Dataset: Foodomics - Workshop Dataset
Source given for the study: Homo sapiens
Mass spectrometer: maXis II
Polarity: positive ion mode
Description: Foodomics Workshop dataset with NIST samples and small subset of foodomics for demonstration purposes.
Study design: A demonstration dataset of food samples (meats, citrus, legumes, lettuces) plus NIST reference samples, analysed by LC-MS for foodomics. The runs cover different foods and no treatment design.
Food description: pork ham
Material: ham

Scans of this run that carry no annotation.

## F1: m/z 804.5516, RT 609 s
86.0965=8, 146.9805=100, 184.0732=16, 263.2357=6, 465.2309=6
502.3307=4, 599.5035=29, 600.5037=10, 603.5377=11, 621.4863=77
622.4885=28, 623.4969=7, 625.5153=15, 626.5090=4, 660.6112=4
745.4779=69, 746.4820=26, 747.4880=7, 749.5117=16, 750.5118=5
804.5542=98

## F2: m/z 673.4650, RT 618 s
86.0968=3, 155.0109=3, 184.0721=60, 185.0782=5, 369.2230=3
391.2112=7, 392.2146=3, 479.3706=4, 493.3841=3, 494.3897=3
501.3531=9, 502.3586=5, 515.3674=7, 516.3740=4, 575.5021=10
576.5070=4, 577.5163=10, 578.5166=3, 585.5260=3, 673.4656=100

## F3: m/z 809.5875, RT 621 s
146.9797=17, 184.0720=100, 185.0758=6, 603.5323=8, 625.5155=14
626.5205=6, 749.5098=14, 750.5137=7, 806.5626=5, 809.5869=16

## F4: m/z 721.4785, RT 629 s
109.0995=5, 120.9645=27, 137.1340=6, 148.9989=10, 149.1304=6
184.0740=10, 247.2430=5, 263.2370=14, 265.2516=12, 337.2685=7
439.2188=8, 441.2403=7, 457.2309=8, 459.2510=7, 576.5065=7
577.5159=23, 578.5235=6, 597.4868=8, 599.4976=20, 600.5061=7
601.5169=87, 602.5239=29, 603.5341=18, 604.5364=12, 621.4835=29
622.4847=7, 623.5009=100, 624.5061=48, 625.5128=31, 626.5219=8
719.4655=19, 721.4784=52

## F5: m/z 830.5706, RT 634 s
86.0957=6, 146.9807=54, 164.9908=5, 184.0737=8, 337.2736=8
338.2788=4, 465.2373=5, 575.5069=11, 576.4941=4, 625.5155=19
626.5231=8, 627.5306=4, 645.5754=5, 647.5054=67, 648.5062=37
649.5020=9, 771.4976=63, 772.4989=28, 773.5004=11, 827.6340=4
830.5696=100

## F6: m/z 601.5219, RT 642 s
81.0701=6, 95.0851=8, 97.1010=4, 109.1007=4, 111.1139=3
123.1140=3, 135.1150=3, 205.1964=3, 247.2448=6, 263.2325=4
265.2527=7, 557.5075=5, 601.5269=100

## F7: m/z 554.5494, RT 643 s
270.2793=21, 271.2814=6, 282.2766=9, 283.2618=28, 284.2693=5
298.3085=46, 299.3113=10, 311.2924=28, 550.6254=5, 551.6315=100
552.6374=23, 554.5513=83

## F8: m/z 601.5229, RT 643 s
95.0849=15, 121.0969=5, 135.1143=10, 151.1471=6, 247.2424=5
263.2319=6, 265.2482=8, 601.5263=100

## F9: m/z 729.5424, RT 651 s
95.0861=7, 109.0984=6, 123.1143=6, 135.1179=9, 148.9961=7
149.1358=6, 183.0404=11, 184.0719=10, 247.2417=6, 265.2523=17
337.2722=7, 339.2887=11, 340.2957=5, 575.5083=11, 589.5203=48
590.5230=31, 591.5321=9, 600.5065=10, 601.5049=6, 602.5175=6
603.5354=100, 604.5375=31, 605.5516=10, 685.4225=6, 686.4385=7
726.5067=6, 727.5098=5

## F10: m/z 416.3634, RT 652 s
150.0660=22, 151.0740=100, 152.0781=16, 153.0861=5, 164.0769=5
191.1040=17, 205.1215=5, 416.3617=20

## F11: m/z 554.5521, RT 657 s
270.2785=43, 271.2822=8, 283.2614=41, 284.2673=9, 298.3092=49
299.3114=11, 311.2936=35, 312.2959=7, 550.6220=3, 551.6324=81
552.6352=22, 554.5508=100

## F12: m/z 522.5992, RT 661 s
184.0714=5, 381.3345=10, 522.5972=100

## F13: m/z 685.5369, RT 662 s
381.2989=12, 403.2738=11, 603.5338=10, 685.5381=100

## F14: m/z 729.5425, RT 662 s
109.1022=5, 135.1161=5, 183.0410=11, 184.0717=7, 247.2401=8
264.2683=17, 265.2503=12, 282.2764=5, 339.2907=9, 340.2911=5
548.5349=5, 589.5198=18, 590.5198=8, 601.5190=7, 602.5234=6
603.5350=100, 604.5394=46, 605.5457=16

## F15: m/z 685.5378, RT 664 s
147.1177=5, 381.3030=14, 384.3279=5, 386.3457=8, 403.2801=7
603.5359=10, 604.5448=8, 625.5106=8, 683.4297=5, 685.5369=100

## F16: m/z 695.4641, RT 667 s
109.1003=5, 120.9641=9, 135.1168=4, 211.2058=5, 239.2349=4
263.2373=13, 265.2510=11, 311.2896=6, 337.2743=7, 339.2876=12
433.2351=5, 523.4734=20, 524.4742=5, 575.5046=35, 576.5098=11
577.5174=12, 597.4840=38, 598.4879=10, 599.5053=14, 601.5197=100
602.5208=12, 695.4597=20

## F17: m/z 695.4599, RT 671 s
95.0836=6, 109.0991=6, 120.9641=6, 155.0065=8, 245.2258=9
247.2445=6, 263.2345=13, 265.2535=7, 311.2964=5, 337.2720=14
339.2883=10, 433.2328=5, 523.4728=25, 524.4750=8, 575.5051=42
576.5161=12, 577.5320=11, 597.4868=46, 598.4883=15, 599.4973=15
600.5059=5, 601.5218=100, 602.5222=15, 695.4661=25

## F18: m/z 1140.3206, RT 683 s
265.2540=3, 309.2771=25, 310.2826=7, 525.3787=3, 701.4800=2
1137.3339=3, 1137.8282=3, 1138.3369=2, 1140.3179=100

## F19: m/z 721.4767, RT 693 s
95.0839=8, 120.9646=33, 133.1027=5, 148.9943=14, 149.1309=5
194.9990=13, 247.2434=5, 263.2373=5, 264.2375=6, 265.2545=7
439.2177=5, 457.2286=5, 462.2114=5, 524.4820=5, 549.4962=7
577.5281=6, 597.4818=5, 598.4816=5, 599.5046=9, 600.5114=5
601.4540=5, 601.5177=100, 602.5213=51, 603.5358=21, 604.5391=12
621.4860=8, 622.4960=5, 623.5030=99, 624.5025=50, 625.5168=18
626.5158=7, 627.5325=6, 685.4369=8, 718.4473=6, 719.4641=9
721.4774=73

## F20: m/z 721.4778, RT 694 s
95.0834=5, 109.1040=5, 120.9654=32, 121.1033=6, 123.1135=7
148.9967=8, 149.1346=6, 195.0020=10, 263.2359=5, 265.2498=8
339.2903=6, 441.2397=6, 457.2297=5, 459.2472=5, 549.4885=10
577.5161=4, 599.4998=4, 601.5198=97, 602.5208=33, 603.5336=30
621.4866=8, 623.5016=100, 624.5081=40, 625.5092=20, 626.5253=5
718.4486=5, 719.4623=7, 721.4783=56

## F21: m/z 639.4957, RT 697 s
283.2617=17, 284.2675=4, 311.2927=13, 639.4973=100

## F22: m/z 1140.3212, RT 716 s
265.2523=2, 309.2781=17, 310.2794=5, 1137.8333=2, 1138.3281=3
1140.3164=100

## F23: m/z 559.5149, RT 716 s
559.3941=2, 559.5173=100

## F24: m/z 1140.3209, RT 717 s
265.2530=3, 309.2757=19, 310.2829=5, 1137.8026=2, 1140.3187=100

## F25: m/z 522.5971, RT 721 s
522.5974=100

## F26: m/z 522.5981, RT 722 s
270.3159=4, 522.5983=100

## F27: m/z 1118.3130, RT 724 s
309.2797=17, 310.2788=6, 1118.3062=100

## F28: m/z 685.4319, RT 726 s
90.9791=5, 615.4943=100, 616.4995=28, 617.5029=8, 685.4348=92

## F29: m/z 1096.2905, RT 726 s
265.2477=3, 309.2789=10, 310.2776=3, 1092.2939=2, 1092.7872=6
1093.2914=3, 1096.2924=100

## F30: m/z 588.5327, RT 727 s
587.5475=17, 588.5328=100

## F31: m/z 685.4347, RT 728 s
133.9689=5, 615.4971=98, 616.5023=28, 685.4368=100

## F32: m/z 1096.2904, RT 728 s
309.2763=22, 310.2802=5, 1092.2944=6, 1092.7932=3, 1093.2942=4
1094.3251=4, 1096.2914=100

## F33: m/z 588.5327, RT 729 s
587.5472=41, 588.5348=100

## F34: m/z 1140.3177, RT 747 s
309.2776=13, 310.2807=4, 1140.3201=100

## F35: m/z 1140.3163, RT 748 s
265.2502=2, 309.2766=12, 310.2828=3, 569.4084=1, 1137.8468=2
1140.3181=100

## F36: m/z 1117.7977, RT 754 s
309.2791=21, 1117.8044=100

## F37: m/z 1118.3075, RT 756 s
309.2806=13, 310.2791=4, 1115.8177=5, 1118.3031=100

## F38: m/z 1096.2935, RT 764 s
309.2812=14, 310.2871=4, 1092.8004=6, 1093.3035=4, 1096.2911=100

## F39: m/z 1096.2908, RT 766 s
309.2768=7, 1092.7786=3, 1096.2936=100

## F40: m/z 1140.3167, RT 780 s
309.2784=16, 1140.3179=100

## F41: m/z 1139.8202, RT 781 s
309.2770=24, 310.2850=3, 1137.3325=3, 1139.8145=100
